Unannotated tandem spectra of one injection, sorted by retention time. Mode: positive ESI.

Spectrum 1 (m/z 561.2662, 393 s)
strong (>30%): 561.264
medium (5-30%): 56.056 89.059 111.040 196.107 261.186 278.115 320.148 353.264 395.182 441.314 442.330 443.333 482.308
weak (<5%): 309.127 369.234 393.256 457.307 481.312 481.564

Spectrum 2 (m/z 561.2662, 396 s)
strong (>30%): 441.317 561.265
medium (5-30%): 87.046 89.058 111.042 133.083 142.937 157.102 283.112 337.215 442.324 457.311 481.306
weak (<5%): 207.033 265.104 350.231 491.244

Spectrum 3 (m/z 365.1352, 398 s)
strong (>30%): 365.135
weak (<5%): 125.016 173.077 205.123 217.196 243.100 277.102 293.208 323.203 325.148 327.069 332.207

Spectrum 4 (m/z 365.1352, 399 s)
strong (>30%): 79.053 93.067 105.035 269.068
medium (5-30%): 55.018 101.056

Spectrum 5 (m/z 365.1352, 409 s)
strong (>30%): 365.135
medium (5-30%): 243.097
weak (<5%): 84.088 89.059 195.119 201.082 323.183 336.257 349.213

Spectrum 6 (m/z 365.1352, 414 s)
strong (>30%): 365.137
medium (5-30%): 70.073 191.106 243.096 268.294 287.235 288.175 347.248
weak (<5%): 277.159

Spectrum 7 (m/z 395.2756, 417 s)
strong (>30%): 395.278
medium (5-30%): 69.033 225.148 250.044
weak (<5%): 99.044 129.053 173.089 357.174

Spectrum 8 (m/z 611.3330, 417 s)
strong (>30%): 611.333
medium (5-30%): 227.197
weak (<5%): 118.093 175.145 242.267 305.248 312.189 325.167 373.284 389.236 495.495 495.976 577.354

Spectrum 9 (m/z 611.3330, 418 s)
strong (>30%): 611.332
medium (5-30%): 439.239
weak (<5%): 195.119 449.369 454.296 499.072

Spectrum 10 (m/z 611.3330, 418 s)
strong (>30%): 89.058 315.121 474.273 540.270 611.337
medium (5-30%): 392.296 447.124 565.269
weak (<5%): 89.079

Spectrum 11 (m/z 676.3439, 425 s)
strong (>30%): 271.115
medium (5-30%): 58.065 70.064 79.057 104.062 160.082 253.101 272.117 273.118 288.904 421.250 619.254
weak (<5%): 89.060 141.050 153.051 175.135 184.072 194.048 198.092 210.130 249.155 259.062 540.276 597.327 658.332

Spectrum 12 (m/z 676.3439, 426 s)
strong (>30%): 676.344
medium (5-30%): 271.114
weak (<5%): 58.065 84.042 141.049 177.114 212.198 249.169 253.101 256.134 266.197 307.150 337.250 450.219 530.253 573.941 657.915 658.350 659.331 661.452 662.449 663.783 673.891

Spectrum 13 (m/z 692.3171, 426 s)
strong (>30%): 692.316
medium (5-30%): 70.064 177.110 240.195 334.211 557.811 572.830 580.817 591.408
weak (<5%): 133.083 217.190 316.727 353.209 464.745 527.216 558.110 562.357 573.808 573.837 587.417 614.165

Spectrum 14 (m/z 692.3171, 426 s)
strong (>30%): 57.057 58.065 71.069 89.059 118.121 661.305
medium (5-30%): 133.084 152.056 216.785 266.106 336.161 374.204 395.223 406.144 437.750 518.237 526.283 650.376 671.459 672.513 674.317

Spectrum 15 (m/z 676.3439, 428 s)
strong (>30%): 676.344
medium (5-30%): 271.114
weak (<5%): 72.079 74.079 113.061 253.102 349.891 381.236 421.362 502.263 513.315 571.349 658.323 659.333

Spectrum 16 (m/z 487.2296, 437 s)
strong (>30%): 68.981 73.027 89.058 130.074 142.938 292.126
medium (5-30%): 67.055

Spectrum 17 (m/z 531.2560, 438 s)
strong (>30%): 71.069 73.027 89.059 142.924 142.938 151.034 152.038 169.957 221.074 261.091 319.222
medium (5-30%): 150.087 526.530
weak (<5%): 221.115

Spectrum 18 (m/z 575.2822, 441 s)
strong (>30%): 575.283
weak (<5%): 58.064 103.040 133.085 221.138 344.183 455.339 456.333 465.241 474.287 561.318

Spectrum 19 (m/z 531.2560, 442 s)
strong (>30%): 531.257
weak (<5%): 80.053 113.131 117.087 119.070 147.060 177.110 213.220 308.939 374.040 411.307 412.316 467.195

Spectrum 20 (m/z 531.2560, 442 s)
strong (>30%): 142.938
medium (5-30%): 55.054 62.981 126.942 143.079 177.050 186.992 195.058 296.234 386.287 427.306
weak (<5%): 57.070 59.056 89.062 107.010 131.011 397.298

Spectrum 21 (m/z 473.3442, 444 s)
strong (>30%): 84.080 346.195
medium (5-30%): 77.039 105.067

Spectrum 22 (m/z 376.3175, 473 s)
strong (>30%): 71.085 376.316
medium (5-30%): 151.096 224.148
weak (<5%): 361.815

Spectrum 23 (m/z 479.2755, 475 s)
strong (>30%): 479.275
medium (5-30%): 85.099 133.085 177.110 216.991 283.171 371.219 393.257 454.821
weak (<5%): 133.063 325.205 409.368 437.216 454.866

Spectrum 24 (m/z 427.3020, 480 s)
strong (>30%): 427.301
medium (5-30%): 60.056
weak (<5%): 165.088 197.092 261.025 322.210 342.181 411.200

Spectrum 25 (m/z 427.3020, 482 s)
strong (>30%): 427.304
medium (5-30%): 117.091 127.075 168.144 244.109
weak (<5%): 103.075 187.111 199.114 337.328 365.140 369.272

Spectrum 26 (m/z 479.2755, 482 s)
strong (>30%): 371.221 437.302 479.275
medium (5-30%): 89.060 99.985 133.087 175.095 177.113 197.080 286.226 325.211 353.212 421.329 442.237 463.285
weak (<5%): 199.081 371.434 372.225 440.309

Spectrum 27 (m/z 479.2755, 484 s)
strong (>30%): 479.273
medium (5-30%): 90.977 133.087 177.110 214.093 239.147 353.212 371.221 372.222 374.225
weak (<5%): 59.049 221.150 249.154 257.251 325.211 345.140 355.226 373.238 401.138 416.930 435.278 441.792 460.098 462.300 465.376

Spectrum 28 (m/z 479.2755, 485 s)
strong (>30%): 479.276
medium (5-30%): 133.087 205.160 239.173 265.167 283.175 354.208 365.074 371.222 372.219 437.301 447.293
weak (<5%): 184.079 371.822 375.659 463.249

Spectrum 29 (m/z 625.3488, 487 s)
strong (>30%): 625.346
medium (5-30%): 141.114
weak (<5%): 98.068 103.036 133.103 142.109 175.110 285.222 357.200 573.281 617.438

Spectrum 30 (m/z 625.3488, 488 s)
strong (>30%): 141.114
medium (5-30%): 86.907 102.090 270.280 312.294 348.097 504.276

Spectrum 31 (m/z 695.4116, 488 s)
strong (>30%): 695.409
medium (5-30%): 89.060 131.072 157.084 177.111 350.235 397.237 559.333 651.281
weak (<5%): 178.115 210.185 240.197 329.303 394.781 415.183 518.801 563.626 576.349 581.266 581.872 617.749 620.411 635.424 640.330 649.349 655.956 679.334 679.417

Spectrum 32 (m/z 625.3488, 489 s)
strong (>30%): 625.350
weak (<5%): 57.071 118.093 141.114 177.109 189.109 270.279 299.315 509.440 526.291 544.333 551.766

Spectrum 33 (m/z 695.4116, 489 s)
strong (>30%): 695.411
medium (5-30%): 118.120 131.069 329.707 488.348 578.844
weak (<5%): 87.045 198.184 240.197 319.187 327.239 397.238 405.499 417.232 453.759 461.754 567.386 574.386 605.366 624.452 640.356 679.405 686.390

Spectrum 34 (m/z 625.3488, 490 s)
strong (>30%): 625.347
weak (<5%): 141.114 235.795 265.160 299.304 389.305 405.032 484.279 549.362 579.301

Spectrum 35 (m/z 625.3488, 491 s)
strong (>30%): 625.349
medium (5-30%): 133.085
weak (<5%): 71.085 89.058 249.218 297.114 340.354 422.244 535.413 610.575

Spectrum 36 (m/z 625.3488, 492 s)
strong (>30%): 625.349
medium (5-30%): 587.326
weak (<5%): 312.299 366.189 498.099 509.330 531.005 570.229 579.383 622.569

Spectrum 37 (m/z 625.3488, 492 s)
strong (>30%): 57.072 159.115 298.308 340.349 341.358 507.270 569.310 590.392
medium (5-30%): 100.110 144.142 311.294 312.300 428.137 561.376 571.192
weak (<5%): 625.355

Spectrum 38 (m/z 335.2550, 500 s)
strong (>30%): 77.036 83.049
medium (5-30%): 57.070 93.352

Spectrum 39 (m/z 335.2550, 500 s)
strong (>30%): 67.054 99.076 147.115 152.141 184.170 301.284 305.034 310.185 335.258
medium (5-30%): 82.072 215.973 289.247

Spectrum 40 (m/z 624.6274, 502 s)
strong (>30%): 624.622
medium (5-30%): 189.166 221.059 221.115 298.306 340.354 355.063 406.295 461.233 547.377 581.294 608.671
weak (<5%): 133.994 311.888

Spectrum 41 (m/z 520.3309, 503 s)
strong (>30%): 57.070 177.110 185.971 210.106 221.137 283.174 504.302
medium (5-30%): 265.160 340.200 421.305 498.852

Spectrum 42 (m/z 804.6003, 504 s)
strong (>30%): 133.084 285.277 371.228 634.760 787.566 788.570 804.606
medium (5-30%): 97.100 104.105 184.073 287.287 493.287 619.561 619.598 634.354 761.482 773.491

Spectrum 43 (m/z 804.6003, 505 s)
strong (>30%): 123.119 133.084 197.223 349.202 505.401 787.565 804.598
medium (5-30%): 89.060 111.119 161.116 353.212 402.141 404.756 467.311 619.590 747.868 761.089 773.506 786.575 788.579 802.733
weak (<5%): 387.406

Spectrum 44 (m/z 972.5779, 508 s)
strong (>30%): 674.323 972.578
medium (5-30%): 212.104 322.262 675.342 676.331 839.624 880.108 901.745
weak (<5%): 579.837 603.378 723.309 816.387 905.577 927.872

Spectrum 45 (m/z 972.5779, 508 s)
strong (>30%): 674.329 675.329 972.573
medium (5-30%): 168.076 212.108 377.229 549.159 652.353 654.343 676.334 758.285
weak (<5%): 184.072 185.116 194.092 250.152 271.112 470.274 614.419 653.349 656.311 674.271 674.497 674.542 677.329 687.893 800.373 927.289 957.575

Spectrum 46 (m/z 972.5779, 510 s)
strong (>30%): 972.577
medium (5-30%): 674.335 675.325
weak (<5%): 212.200 212.889 346.181 615.298 652.346 654.352 659.322 675.508 719.333 937.647 955.955

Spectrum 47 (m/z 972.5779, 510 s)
strong (>30%): 674.329 675.332
medium (5-30%): 59.049 69.031 197.081 317.208 656.321 676.331 791.441 972.577
weak (<5%): 89.056 212.108 215.102 221.084 362.953 386.212 444.213 638.299 658.323 659.315 663.335 674.260 679.677 720.275

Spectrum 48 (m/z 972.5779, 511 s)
strong (>30%): 674.325 972.576
medium (5-30%): 347.158 675.328
weak (<5%): 271.113 652.345 659.296 674.578 679.388 823.663 904.626

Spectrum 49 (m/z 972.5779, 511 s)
strong (>30%): 674.328 675.331
medium (5-30%): 80.054 201.122 264.171 276.162 340.150 676.335 694.361 972.577
weak (<5%): 182.097 194.093 195.105 212.106 230.124 271.112 291.157 321.237 392.219 616.282 652.348 656.320 657.326 675.129 675.789 677.116 677.334 929.297

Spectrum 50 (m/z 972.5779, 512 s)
strong (>30%): 972.577
medium (5-30%): 213.108 404.274 674.327 675.329
weak (<5%): 474.263 904.455

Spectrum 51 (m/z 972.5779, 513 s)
strong (>30%): 674.328 972.580
medium (5-30%): 351.249 414.870 646.336 675.328 837.150 948.079
weak (<5%): 675.906

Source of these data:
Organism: Tolypocladium inflatum
MS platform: 6545 Q-TOF LC/MS
Preparation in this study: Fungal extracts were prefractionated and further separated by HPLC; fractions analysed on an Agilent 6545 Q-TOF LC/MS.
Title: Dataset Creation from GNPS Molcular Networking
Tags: fungi, peptaibols, peptaibiotics, tolypocladamide
Accession: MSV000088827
